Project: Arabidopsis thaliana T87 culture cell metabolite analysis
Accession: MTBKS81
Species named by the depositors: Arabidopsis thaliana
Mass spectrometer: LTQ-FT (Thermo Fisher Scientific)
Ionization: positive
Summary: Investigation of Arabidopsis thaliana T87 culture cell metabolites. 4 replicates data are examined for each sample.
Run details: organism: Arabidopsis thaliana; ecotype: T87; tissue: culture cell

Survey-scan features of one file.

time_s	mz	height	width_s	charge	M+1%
991	294.270	3.6e3	13	-	-
993	250.209	7.4e3	11	-	-
994	252.217	2.8e4	59	-	-
995	730.168	1.7e4	12	-	-
995	788.172	6.9e3	6	-	-
997	574.250	7.6e3	8	-	-
1001	629.661	1.5e4	7	3	112
1002	271.187	1.2e4	12	-	-
1003	643.318	1.1e4	5	-	-
1003	253.220	5.5e3	17	-	-
1004	295.267	1.7e4	34	-	-
1005	391.284	1.0e4	20	-	-
1006	271.188	1.3e4	16	-	-
1006	223.457	5.3e3	7	-	-
1007	319.129	1.3e4	6	-	-
1008	207.159	7.0e3	29	-	-
1008	224.185	6.1e3	12	-	-
1013	437.156	9.1e3	7	-	-
1013	1117.373	8.3e3	8	-	-
1014	717.381	9.7e3	7	-	-
1015	266.232	2.1e4	65	-	-
1015	331.151	7.7e3	5	-	-
1015	294.256	4.4e3	8	-	-
1016	403.197	9.0e3	7	-	-
1016	693.288	7.5e3	7	-	-
1017	284.205	1.4e4	8	-	-
1019	284.206	1.7e4	14	-	-
1019	250.209	6.2e3	9	-	-
1020	223.456	6.1e3	6	-	-
1021	332.134	5.6e3	7	-	-
1021	224.185	4.3e3	9	-	-
1022	207.159	7.1e3	24	-	-
1025	249.206	3.5e4	40	-	-
1028	284.207	1.1e4	8	-	-
1030	294.255	3.3e3	8	-	-
1033	271.187	1.2e4	9	-	-
1034	223.454	5.3e3	16	-	-
1035	224.185	6.6e3	8	-	-
1037	252.217	2.8e4	45	-	-
1037	271.188	1.2e4	10	-	-
1037	355.114	9.3e3	7	-	-
1037	334.113	7.8e3	15	-	-
1038	223.456	4.4e3	6	-	-
1039	249.206	3.2e4	12	-	-
1040	372.141	7.9e3	5	-	-
1042	446.133	1.3e4	14	-	-
1043	266.232	2.0e4	9	-	-
1044	250.209	7.6e3	11	-	-
1048	434.130	6.4e3	9	-	-
1048	474.284	5.5e3	6	-	-
1049	474.293	3.2e4	8	-	-
1049	1277.226	1.1e4	9	-	-
1049	419.116	8.7e3	5	-	-
1050	294.269	4.3e3	8	-	-
1051	397.134	8.3e3	12	-	-
1052	1276.893	1.2e4	5	-	-
1054	906.458	1.4e4	9	3	143
1055	451.089	6.6e3	7	-	-
1055	393.087	5.8e3	7	-	-
1057	393.083	1.2e4	8	-	-
1057	207.159	8.7e3	8	-	-
1058	414.161	1.9e4	19	-	-
1058	808.147	1.8e4	8	-	-
1059	393.586	1.4e4	9	-	-
1059	271.188	1.3e4	18	-	-
1060	419.117	6.5e3	5	-	-
1064	223.453	5.5e3	9	-	-
1066	250.209	7.3e3	11	-	-
1068	298.097	4.1e3	5	-	-
1069	271.188	1.1e4	16	-	-
1070	207.159	8.1e3	22	-	-
1071	391.285	9.1e3	19	-	-
1072	436.342	7.6e3	16	-	-
1073	223.456	4.5e3	9	-	-
1074	249.208	3.3e3	9	-	-
1075	498.180	8.3e3	9	-	-
1076	266.232	2.1e4	27	-	-
1076	295.267	2.0e4	41	-	-
1077	223.454	5.9e3	9	-	-
1080	266.233	1.5e4	8	-	-
1082	372.111	1.2e4	16	-	-
1083	413.142	3.6e4	8	-	-
1083	207.159	7.6e3	15	-	-
1084	391.285	1.0e4	11	-	-
1084	347.660	7.7e3	8	-	-
1084	207.160	5.2e3	7	-	-
1084	294.271	3.8e3	10	-	-
1085	703.833	1.2e4	10	2	101
1085	695.801	5.0e3	7	-	-
1085	347.663	4.4e3	6	-	-
1085	706.311	1.4e4	7	-	-
1085	647.289	1.1e4	8	-	-
1088	436.343	6.6e3	6	-	-
1089	271.188	1.1e4	20	-	-
1092	328.229	6.0e3	8	-	-
1095	328.233	2.6e4	12	-	-
1100	732.272	1.8e4	11	-	-
1101	737.228	1.5e4	8	-	-
1101	373.870	6.3e3	6	-	-
1104	250.209	6.4e3	22	-	-
1106	266.232	2.0e4	12	-	-
1106	712.162	1.7e4	8	-	-
1108	715.304	1.6e4	8	-	-
1110	1207.895	2.1e4	7	3	196
1110	712.364	1.2e4	7	-	-
1110	294.256	5.4e3	8	-	-
1110	436.343	5.2e3	10	-	-
1112	252.217	2.9e4	86	-	-
1112	207.159	7.9e3	17	-	-
1113	295.267	1.7e4	9	-	-
1113	906.420	1.6e4	6	-	-
1113	271.188	1.1e4	18	-	-
1115	224.185	8.5e3	7	-	-
1119	266.231	2.0e4	5	-	-
1119	295.267	1.6e4	14	-	-
1122	362.144	7.5e3	10	-	-
1122	356.093	6.6e3	15	-	-
1123	223.455	7.3e3	7	-	-
1124	1141.498	1.3e4	4	-	-
1124	244.081	7.8e3	5	-	-
1124	436.342	7.2e3	13	-	-
1125	356.098	2.7e4	19	-	-
1125	1141.245	1.3e4	4	2	97
1127	271.188	1.5e4	22	-	-
1127	227.054	1.5e4	8	-	-
1127	372.111	8.9e3	9	-	-
1128	244.081	1.1e4	8	-	-
1128	372.112	9.8e3	8	-	-
1129	249.037	1.2e4	5	-	-
1131	205.096	1.6e4	9	-	-
1131	244.081	1.5e4	13	-	-
1133	266.232	2.0e4	31	-	-
1133	560.188	1.7e4	6	-	-
1134	464.287	1.6e4	6	-	-
1134	205.098	1.5e4	4	-	-
1134	250.209	8.6e3	15	-	-
1135	205.097	3.5e4	7	-	-
1136	431.146	2.5e4	9	-	-
1138	774.579	2.6e4	8	-	-
1138	547.229	2.3e4	7	-	-
1139	774.779	2.9e4	8	-	-
1139	774.378	2.2e4	4	-	-
1139	204.086	8.6e3	7	-	-
1140	227.054	2.1e4	6	-	-
1140	774.980	1.9e4	5	-	-
1141	365.121	2.4e4	9	-	-
1141	271.188	1.2e4	17	-	-
1141	223.455	9.4e3	13	-	-
1142	360.166	2.8e4	8	-	-
1142	591.169	2.1e4	7	-	-
1142	227.055	1.5e4	13	-	-
1143	346.150	4.1e4	7	-	-
1143	252.218	2.0e4	6	-	-
1143	707.253	1.8e4	6	-	-
1143	351.104	1.1e4	5	-	-
1143	346.145	1.0e4	6	-	-
1144	318.118	1.7e4	6	-	-
1144	688.282	1.5e4	5	-	-
1146	207.158	8.8e3	6	-	-
1148	521.203	1.6e4	8	-	-
1148	646.236	1.3e4	10	-	-
1148	556.240	9.8e3	9	-	-
1148	561.196	6.4e3	7	-	-
1152	266.233	2.0e4	25	-	-
1152	735.699	1.8e4	10	-	-
1152	735.842	1.7e4	9	-	-
1152	295.268	1.5e4	8	-	-
1153	555.362	1.7e4	5	-	-
1153	675.358	1.5e4	5	3	104
1153	643.988	1.8e4	12	-	-
1153	271.188	1.5e4	7	-	-
1153	623.143	7.2e3	9	-	-
1154	323.074	3.5e4	13	-	-
1154	643.862	2.1e4	9	-	-
1154	457.112	1.7e4	6	-	-
1154	344.228	1.3e4	7	-	-
1154	323.070	1.1e4	6	-	-
1155	618.204	5.2e4	9	1	26
1155	372.259	2.1e4	11	-	-
1155	778.424	1.6e4	6	-	-
1156	572.322	1.9e4	7	-	-
1158	735.411	2.2e4	9	-	-
1163	643.737	2.2e4	17	-	-
1163	266.232	1.8e4	7	-	-
1163	644.113	1.8e4	5	-	-
1164	271.187	1.3e4	18	-	-
1164	643.862	1.1e4	8	-	-
1165	300.090	1.6e4	7	-	-
1165	386.091	1.4e4	9	-	-
1165	770.478	1.1e4	5	-	-
1165	385.742	8.0e3	6	-	-
1165	224.185	5.2e3	15	-	-
1166	295.267	1.8e4	10	-	-
1166	253.220	7.2e3	9	-	-
1170	723.227	1.2e4	7	-	-
1170	351.147	1.2e4	6	-	-
1170	351.144	7.4e3	6	-	-
1171	702.312	1.2e4	8	-	-
1171	250.209	6.7e3	15	-	-
1173	685.271	4.5e4	7	1	39
1173	351.149	1.6e4	7	-	-
1173	730.329	1.5e4	6	-	-
1173	353.626	8.3e3	6	-	-
1173	557.243	8.2e3	16	-	-
1174	266.232	1.8e4	17	-	-
1174	366.177	1.8e4	7	-	-
1174	402.191	1.2e4	7	-	-
1174	351.152	6.6e3	5	-	-
1175	522.206	9.8e3	18	-	-
1175	561.195	9.7e3	17	-	-
1176	271.188	1.5e4	14	-	-
1177	295.267	2.0e4	14	-	-
1177	827.427	1.1e4	11	-	-
1180	224.185	5.6e3	6	-	-
1182	404.119	2.7e4	13	-	-
1183	521.203	3.3e4	9	-	-
1183	387.093	2.6e4	11	-	-
1183	440.150	1.1e4	8	-	-
1184	556.240	2.5e4	20	-	-
1184	360.165	2.3e4	7	-	-
1186	637.261	2.1e4	7	-	-
1186	296.132	1.5e4	7	-	-
1186	651.191	9.8e3	9	-	-
1187	833.335	1.9e4	7	-	-
1188	295.126	3.1e4	9	-	-
1188	309.058	7.3e3	10	-	-
1189	271.187	1.3e4	9	-	-
1190	249.206	4.0e4	154	-	-
1190	223.456	8.0e3	9	-	-
1191	252.217	2.9e4	62	-	-
1191	295.267	1.8e4	18	-	-
1194	640.261	2.0e4	8	-	-
1195	816.317	2.3e4	8	1	51
1197	903.278	1.2e4	6	-	-
1198	652.813	4.1e4	6	2	48
1198	224.185	4.3e3	8	-	-
1199	266.232	2.3e4	33	-	-
1201	295.267	1.6e4	13	-	-
1202	1293.018	1.5e4	7	-	-
1202	1292.875	1.2e4	6	-	-
1202	250.209	7.3e3	10	-	-
1203	252.217	2.8e4	17	-	-
1204	433.132	1.6e4	15	-	-
1204	611.162	1.5e4	5	-	-
1205	448.284	1.4e4	6	-	-
1205	760.633	1.4e4	4	-	-
1206	757.220	2.0e4	7	-	-
1206	388.254	9.5e3	7	-	-
1207	207.159	7.3e3	29	-	-
1207	416.286	1.6e4	9	-	-
1207	391.284	1.0e4	8	-	-
1209	439.158	7.6e3	7	-	-
1210	428.169	6.5e3	11	-	-
1211	1093.504	2.4e4	7	-	-
1211	1093.255	2.4e4	5	-	-
1212	428.177	4.0e4	17	1	23
1212	411.150	2.2e4	9	-	-
1212	439.085	1.6e4	8	-	-
1212	271.188	1.4e4	23	-	-
1212	294.266	9.3e3	22	-	-
1213	853.612	5.5e4	6	-	-
1213	1249.434	4.0e4	7	-	-
1213	1249.862	4.0e4	6	-	-
1213	775.829	3.8e4	7	-	-
1213	1249.717	3.8e4	7	-	-
1213	1277.885	3.5e4	8	-	-
1213	1093.630	2.8e4	5	-	-
1213	1093.379	2.7e4	6	-	-
1213	1224.295	2.5e4	7	-	-
1213	1277.179	2.4e4	4	-	-
1213	1221.297	2.3e4	5	-	-
1213	1066.545	9.9e3	10	-	-
1213	609.426	7.0e3	7	-	-
1214	853.412	3.9e4	9	-	-
1214	1249.148	3.5e4	7	-	-
1214	1277.467	3.4e4	5	-	-
1214	1068.389	3.2e4	9	-	-
1214	609.365	3.2e4	7	-	-
1214	947.791	3.1e4	7	3	224
1214	609.437	2.7e4	8	-	-
1214	1278.311	2.6e4	5	-	-
1214	1277.753	2.4e4	4	-	-
1214	417.103	2.1e4	14	-	-
1214	533.382	1.7e4	4	-	-
1214	609.446	1.1e4	10	-	-
1214	609.283	1.1e4	7	-	-
1214	609.354	8.4e3	6	-	-
1214	533.246	8.2e3	6	-	-
1215	947.901	5.2e4	7	3	114
1215	853.512	4.9e4	8	-	-
1215	853.210	3.9e4	8	2	62
1215	1218.014	3.8e4	8	-	-
1215	1421.184	3.1e4	12	3	236
1215	1278.603	3.0e4	6	-	-
1215	609.222	2.9e4	8	-	-
1215	853.109	2.8e4	7	-	-
1215	533.257	2.5e4	7	-	-
1215	1220.871	2.4e4	8	1	53
1215	1118.522	2.0e4	5	-	-
1215	295.267	1.8e4	15	-	-
1215	533.131	1.7e4	8	-	-
1215	609.151	1.7e4	6	-	-
1215	609.374	1.1e4	6	-	-
1215	406.240	7.2e3	7	-	-
1215	609.350	7.2e3	7	-	-
1215	406.199	6.7e3	8	-	-
1216	1422.023	4.6e4	7	-	-
1216	1065.887	4.4e4	4	-	-
1216	1249.575	4.2e4	5	-	-
1216	1278.173	3.8e4	8	-	-
1216	1278.030	3.4e4	8	-	-
1216	609.293	2.9e4	8	-	-
1216	533.194	2.4e4	7	-	-
1216	533.319	1.9e4	8	-	-
1216	1250.004	1.8e4	7	-	-
1216	1226.150	1.8e4	6	-	-
1216	1421.017	1.7e4	6	-	-
1216	798.251	1.5e4	4	-	-
1216	1093.752	1.5e4	9	-	-
1216	609.231	1.3e4	7	-	-
1217	1422.357	4.2e4	5	-	-
1217	1278.457	2.9e4	5	-	-
1217	1221.016	2.4e4	13	-	-
1217	775.646	2.3e4	7	-	-
1217	1221.158	2.0e4	10	-	-
1217	1224.154	1.9e4	8	-	-
1217	1071.509	1.7e4	10	-	-
1217	609.508	1.7e4	9	-	-
1217	1218.914	1.4e4	9	-	-
1217	609.211	1.0e4	8	-	-
1217	1066.841	1.0e4	9	-	-
1217	406.144	7.1e3	5	-	-
1218	434.130	4.0e4	14	-	-
1218	1221.581	2.0e4	9	-	-
1218	1068.762	1.8e4	8	-	-
1218	948.088	1.0e4	7	-	-
1218	1219.094	8.1e3	7	-	-
1218	1421.425	6.1e3	5	-	-
1219	775.920	3.3e4	6	-	-
1219	1223.719	1.6e4	9	-	-
1219	1224.437	1.4e4	9	-	-
1219	820.573	3.8e4	9	3	105
1219	985.087	3.3e4	7	-	-
1219	670.272	3.0e4	7	-	-
1219	984.484	2.7e4	7	-	-
1219	439.085	1.3e4	8	-	-
1219	223.455	7.6e3	10	-	-
1220	675.227	2.1e4	5	-	-
1220	985.287	1.7e4	5	-	-
1221	984.885	4.0e4	6	-	-
1221	984.286	1.5e4	5	-	-
1222	984.688	4.5e4	6	-	-
1222	984.853	5.8e3	6	-	-
1224	534.635	1.7e4	6	3	68
1224	271.188	1.6e4	11	-	-
1224	401.227	1.4e4	5	-	-
1227	798.251	1.0e4	7	-	-
1229	1166.840	1.3e4	7	-	-
1230	1149.549	1.6e4	12	-	-
1231	1360.480	5.0e4	5	-	-
1231	1165.696	2.7e4	7	-	-
1231	1149.838	2.3e4	5	-	-
1231	1149.979	2.2e4	5	-	-
1231	1149.694	2.1e4	9	-	-
1231	295.267	1.7e4	15	-	-
1232	1166.555	5.4e4	5	-	-
1232	1359.813	1.7e4	6	3	276
1232	271.188	1.6e4	10	-	-
1232	1340.810	1.4e4	5	-	-
1232	907.546	1.4e4	10	-	-
1232	250.209	9.1e3	12	-	-
1232	1165.838	4.5e4	6	-	-
1232	1360.817	2.3e4	8	-	-
1232	423.180	1.6e4	7	-	-
1232	1020.486	1.6e4	7	-	-
1232	907.321	1.3e4	7	-	-
1232	1020.735	1.2e4	8	-	-
1232	403.088	1.2e4	16	-	-
1233	1166.699	3.6e4	7	-	-
1233	1359.982	2.6e4	6	3	142
1233	266.232	2.1e4	11	-	-
1234	207.159	8.9e3	11	-	-
1235	420.114	4.1e4	19	1	24
1235	425.070	2.2e4	15	-	-
1235	252.218	1.2e4	9	-	-
1236	266.232	2.2e4	10	-	-
1236	420.107	6.5e3	11	-	-
1237	271.187	1.4e4	13	-	-
1238	391.284	8.4e3	12	-	-
1239	603.823	1.9e4	6	-	-
1239	295.267	1.4e4	6	-	-
1239	670.272	1.1e4	16	-	-
1240	705.238	3.0e4	6	-	-
1240	805.598	8.6e3	4	-	-
1240	871.861	7.6e3	11	-	-
1241	249.206	3.6e4	33	-	-
1241	700.262	6.0e3	5	-	-
1242	700.282	4.2e4	7	1	46
1243	295.267	1.6e4	7	-	-
1243	294.267	1.0e4	29	-	-
